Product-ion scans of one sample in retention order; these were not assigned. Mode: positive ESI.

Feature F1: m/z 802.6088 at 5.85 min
S [>33%]: [373.2731, 391.2831, 413.2655]
M [8-33%]: [355.2627, 357.2784, 374.2766, 392.2877, 414.2695]
W [<8%]: [309.2568, 356.2696, 375.2822, 393.2900]

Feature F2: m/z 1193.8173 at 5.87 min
S [>33%]: [413.2648, 803.5415]
M [8-33%]: [391.2834, 414.2686, 804.5444]
W [<8%]: [392.2873, 408.3094, 409.3107, 415.2726, 805.5479]

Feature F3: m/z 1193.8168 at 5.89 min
S [>33%]: [413.2659, 803.5433]
M [8-33%]: [391.2824, 414.2696, 804.5428]
W [<8%]: [392.2851, 408.3091, 415.2679, 805.5527]

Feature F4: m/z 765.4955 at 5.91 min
S [>33%]: [309.2582, 355.2651, 373.2726, 391.2829]
M [8-33%]: [215.1760, 243.2114, 263.1433, 293.2481, 310.2604, 337.2505, 356.2701, 374.2764, 375.2121, 413.2665]
W [<8%]: [137.1357, 147.1150, 151.1532, 175.1182, 177.0551, 223.1647, 237.1878, 245.1523, 284.1977, 294.2605, 305.1342, 338.2526, 339.2236, 355.2007, 357.2753, 375.1611, 375.2421, 392.2833, 414.2752, 421.2393, 477.3392, 762.4216]

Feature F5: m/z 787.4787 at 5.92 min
S [>33%]: [315.2281, 355.2658, 373.2739]
M [8-33%]: [177.0579, 309.2576, 310.2610, 316.2257, 333.2361, 334.2484, 337.2531, 356.2666, 357.2758, 374.2768, 375.2724, 377.2856, 391.2813, 392.2860, 395.2853, 397.2141, 413.2621, 414.2771]
W [<8%]: [109.1024, 215.1383, 215.1826, 245.1583, 293.2512, 294.2581, 311.2611, 317.2271, 358.2825, 378.2872, 393.2870, 395.2317, 397.3304, 399.2130, 548.3701]

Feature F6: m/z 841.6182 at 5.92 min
S [>33%]: [355.2613, 373.2729, 391.2805]
M [8-33%]: [130.0620, 173.1357, 285.2422, 293.2033, 293.2520, 309.2556, 310.2522, 337.2509, 338.2525, 356.2619, 374.2750, 392.2849, 393.2914, 395.2911, 413.2674, 449.2391, 449.3318, 451.3153, 802.0918, 839.4699]
W [<8%]: [137.0530, 149.1290, 160.0803, 177.0542, 192.0648, 288.1138, 292.1976, 358.1565, 395.2548, 413.2991, 449.2825, 450.2476, 454.1877]

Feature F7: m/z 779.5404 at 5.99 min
S [>33%]: [355.2625, 371.2574, 373.2737, 437.1915]
M [8-33%]: [293.2518, 325.2518, 326.2573, 353.2393, 356.2625, 372.2574, 374.2708, 389.2701, 390.2692, 391.2469, 438.1966]
W [<8%]: [119.0831, 135.0790, 147.1126, 165.1277, 184.0740, 215.1835, 261.1850, 261.2159, 271.1680, 301.1586, 309.2583, 310.2618, 335.2273, 337.2444, 357.2788, 367.2411, 373.2130, 391.2776, 393.2871, 413.2628, 415.2202]

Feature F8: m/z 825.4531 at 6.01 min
S [>33%]: [437.1918]
M [8-33%]: [119.0864, 415.2121, 438.1929]
W [<8%]: [253.1984, 281.1368, 409.2576, 411.3513, 416.2120, 426.2588, 439.2009]

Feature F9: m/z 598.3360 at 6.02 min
S [>33%]: [162.0545, 190.0492, 208.0598, 355.2637]
M [8-33%]: [146.0600, 163.0561, 356.2643]
W [<8%]: [147.1153, 191.0541, 192.0645, 209.0630, 213.1626, 247.1675]

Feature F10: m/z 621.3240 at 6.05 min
S [>33%]: [230.0429, 621.3232]
M [8-33%]: [231.0423, 413.2613, 540.0051]
W [<8%]: [131.0842, 141.0631, 149.0606, 162.0516, 177.0353, 207.0034, 208.0608, 209.0620, 210.0642, 218.1537, 227.1704, 274.1082, 275.1102, 277.2079, 279.2219, 299.2614, 340.1507, 355.2642, 409.3049, 411.9932, 414.2710, 416.2605, 419.2632, 477.9600, 541.0380, 558.0078, 603.3484, 605.3125, 618.3423, 619.2710, 619.4234]

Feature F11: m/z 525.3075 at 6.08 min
S [>33%]: [184.0758, 269.1662]
M [8-33%]: [185.0790, 270.1704, 297.1608]
W [<8%]: [135.1191, 142.0262, 150.0564, 151.1140, 298.1600, 339.2709, 489.3308]

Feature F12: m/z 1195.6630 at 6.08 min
S [>33%]: [208.0602]
M [8-33%]: [192.0633, 209.0622, 355.2654, 580.3294, 581.3112, 581.3391, 582.3337, 598.3396, 599.3443]
W [<8%]: [193.0717, 204.0954, 210.0648, 260.0987, 263.1584, 370.9782, 411.3488, 423.1310, 547.2878, 562.3002, 563.4230, 583.4193, 595.4080, 598.2552, 618.3492, 622.3149, 645.2997, 655.3806, 659.3162, 669.2821, 695.2761, 700.4182, 719.3854, 807.3237, 1193.6377]

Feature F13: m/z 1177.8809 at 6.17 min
S [>33%]: [357.2776, 375.2885, 785.5908, 786.5941]
M [8-33%]: [358.2811, 376.2918, 767.5797, 787.5970]
W [<8%]: [359.2843, 393.2992, 768.5840]

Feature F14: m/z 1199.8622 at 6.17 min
S [>33%]: [415.2806, 807.5721, 808.5752]
M [8-33%]: [410.3260, 416.2841, 433.2918, 786.5922, 809.5789]
W [<8%]: [357.2765, 375.2896, 411.3314, 417.2883, 434.2936, 785.5900, 787.5979]

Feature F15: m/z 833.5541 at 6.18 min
S [>33%]: [299.2571, 440.2777]
M [8-33%]: [155.0114, 229.0460, 300.2608, 422.2664, 441.2742]
W [<8%]: [173.0199, 216.0650, 268.2645, 367.2204, 379.2245, 423.2668, 438.3498, 442.2697]

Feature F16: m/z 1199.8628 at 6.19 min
S [>33%]: [415.2807, 807.5724, 808.5765]
M [8-33%]: [410.3259, 416.2838, 433.2915, 786.5922, 809.5784]
W [<8%]: [357.2783, 375.2888, 411.3289, 417.2850, 434.2948, 785.5913, 787.5981]

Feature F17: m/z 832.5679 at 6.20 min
S [>33%]: [299.2572, 440.2762]
M [8-33%]: [300.2605, 422.2669, 441.2774]
W [<8%]: [155.0100, 216.0619, 229.0476, 268.2628, 379.2241, 423.2705, 438.3556, 442.2778]

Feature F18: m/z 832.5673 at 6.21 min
S [>33%]: [299.2575, 440.2761]
M [8-33%]: [300.2605, 379.2241, 422.2661, 441.2798]
W [<8%]: [155.0103, 216.0624, 229.0466, 268.2608, 423.2666]

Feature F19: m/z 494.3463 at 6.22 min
S [>33%]: [85.0292, 123.0438, 184.0740, 333.2420, 494.3493]
M [8-33%]: [104.1054, 111.0452, 124.0470, 137.0592, 144.0995, 147.0469, 149.0940, 163.0763, 305.2476, 334.2462]
W [<8%]: [120.0743, 121.1064, 149.0625, 151.0743, 175.1124, 177.0834, 177.1286, 186.1316, 189.1224, 193.1259, 205.1978, 327.1970, 329.2406, 333.1702, 351.2580, 357.2368, 357.2708, 371.2538, 435.2590, 436.2810, 477.3242]

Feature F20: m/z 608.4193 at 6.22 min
S [>33%]: [357.2783]
M [8-33%]: [358.2808, 467.2708]
W [<8%]: [85.0651, 121.0968, 125.0065, 148.0828, 149.0870, 187.1404, 200.1491, 211.1368, 212.1556, 215.1742, 216.0978, 217.0794, 217.1913, 221.1594, 243.2156, 263.2002, 279.2343, 293.2108, 330.2238, 337.2750, 339.2575, 357.1844, 357.2387, 358.2342, 359.2652, 403.2633, 410.2584, 411.2578, 431.2413, 433.2232, 447.2541, 449.2536, 465.2464]

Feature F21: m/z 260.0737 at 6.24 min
S [>33%]: [203.0397, 216.0459, 245.0496]
M [8-33%]: [130.0652, 131.0728, 158.0582, 159.0662, 170.0586, 174.0362, 175.0467, 184.0758, 200.0707, 202.0308, 204.0437, 212.0681, 217.0531, 230.0254, 246.0502]
W [<8%]: [103.0508, 129.0679, 143.0831, 149.0321, 157.0799, 159.0254, 160.0722, 172.0730, 182.0610, 183.0641, 189.0366, 201.0211, 205.0165, 218.0495, 228.0442, 229.0561, 231.0315, 247.0496]

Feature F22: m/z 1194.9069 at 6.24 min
S [>33%]: [408.3086, 410.3251, 413.2649, 415.2801]
M [8-33%]: [357.2777, 375.2874, 409.3132, 411.3279, 414.2685, 785.5903, 786.5927, 805.5569, 807.5710]
W [<8%]: [358.2837, 376.2924, 416.2859, 433.2932, 783.5757, 787.5933, 806.5624, 808.5731]

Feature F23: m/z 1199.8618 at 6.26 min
S [>33%]: [413.2651, 415.2794, 807.5723]
M [8-33%]: [414.2681, 416.2841, 433.2910, 805.5531, 808.5726]
W [<8%]: [357.2756, 410.3221, 411.3278, 417.2884, 786.5897, 806.5601, 809.5740]

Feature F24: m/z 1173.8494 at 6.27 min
S [>33%]: [357.2774, 375.2883, 785.5908]
M [8-33%]: [358.2809, 373.2721, 767.5776, 783.5742, 784.5788, 786.5938]
W [<8%]: [339.2671, 376.2915, 393.2990]

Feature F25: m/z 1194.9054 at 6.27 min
S [>33%]: [408.3097, 413.2650, 415.2817]
M [8-33%]: [357.2783, 409.3127, 410.3257, 414.2690, 785.5901, 786.5914, 807.5757]
W [<8%]: [358.2801, 375.2875, 411.3277, 416.2869, 433.2942, 805.5604, 806.5573, 808.5735]

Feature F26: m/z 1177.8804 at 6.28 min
S [>33%]: [357.2779, 375.2887, 785.5898]
M [8-33%]: [358.2816, 373.2714, 376.2924, 783.5721, 786.5945]
W [<8%]: [339.2665, 359.2831, 374.2749, 393.2638, 393.2996, 767.5827, 784.5843, 787.5952]

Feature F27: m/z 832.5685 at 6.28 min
S [>33%]: [299.2571, 440.2769]
M [8-33%]: [300.2600, 379.2244, 422.2661, 441.2784]
W [<8%]: [155.0092, 216.0616, 229.0495, 268.2614, 299.2164, 423.2667, 442.2798]

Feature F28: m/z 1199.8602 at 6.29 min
S [>33%]: [413.2650]
M [8-33%]: [414.2689, 415.2796, 805.5527, 807.5626, 808.5583]
W [<8%]: [127.0324, 243.1433, 279.2543, 315.2485, 367.2380, 379.3022, 410.3447, 413.1959, 416.2659, 433.2969, 435.3060, 462.2180, 463.2717, 472.2816, 687.4342, 781.5396, 787.3319, 806.5905, 1023.8792]

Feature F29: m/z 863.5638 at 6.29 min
S [>33%]: [299.2583]
M [8-33%]: [300.2621, 355.2558, 415.3214, 435.2455, 473.3244]
W [<8%]: [97.0813, 129.1003, 136.0732, 155.0118, 156.0109, 201.1287, 203.1065, 223.1451, 229.0492, 247.0561, 271.2097, 301.2628, 337.2617, 373.2661, 397.2997, 413.2656, 414.2701, 434.3197, 436.2463, 440.2784, 442.3494, 453.2596, 468.3553, 469.2997, 471.2668, 473.2720, 474.3202, 477.2558, 491.3204, 549.2718]

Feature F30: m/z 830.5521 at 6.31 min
S [>33%]: [299.2548, 422.2682, 440.2771]
M [8-33%]: [300.2620, 437.1896, 441.2783]
W [<8%]: [86.0953, 125.1039, 129.1049, 177.0484, 183.1146, 184.1256, 192.0685, 193.0734, 198.0516, 230.1040, 266.1441, 268.2663, 291.2072, 296.2770, 364.1658, 367.2510, 379.2235, 380.2274, 399.3272, 400.1798, 422.2201, 423.2465, 437.2175, 437.2916, 438.2036, 439.2145, 442.2903, 523.7080, 536.2600, 608.3102]

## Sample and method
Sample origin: Mus musculus
Instrument: maXis
Preparation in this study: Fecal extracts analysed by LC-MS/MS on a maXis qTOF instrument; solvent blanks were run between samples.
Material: feces
Method: maXis qTOF, LC-MS/MS
Treatment: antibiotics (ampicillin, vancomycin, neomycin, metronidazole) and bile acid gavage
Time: before antibiotics
Title: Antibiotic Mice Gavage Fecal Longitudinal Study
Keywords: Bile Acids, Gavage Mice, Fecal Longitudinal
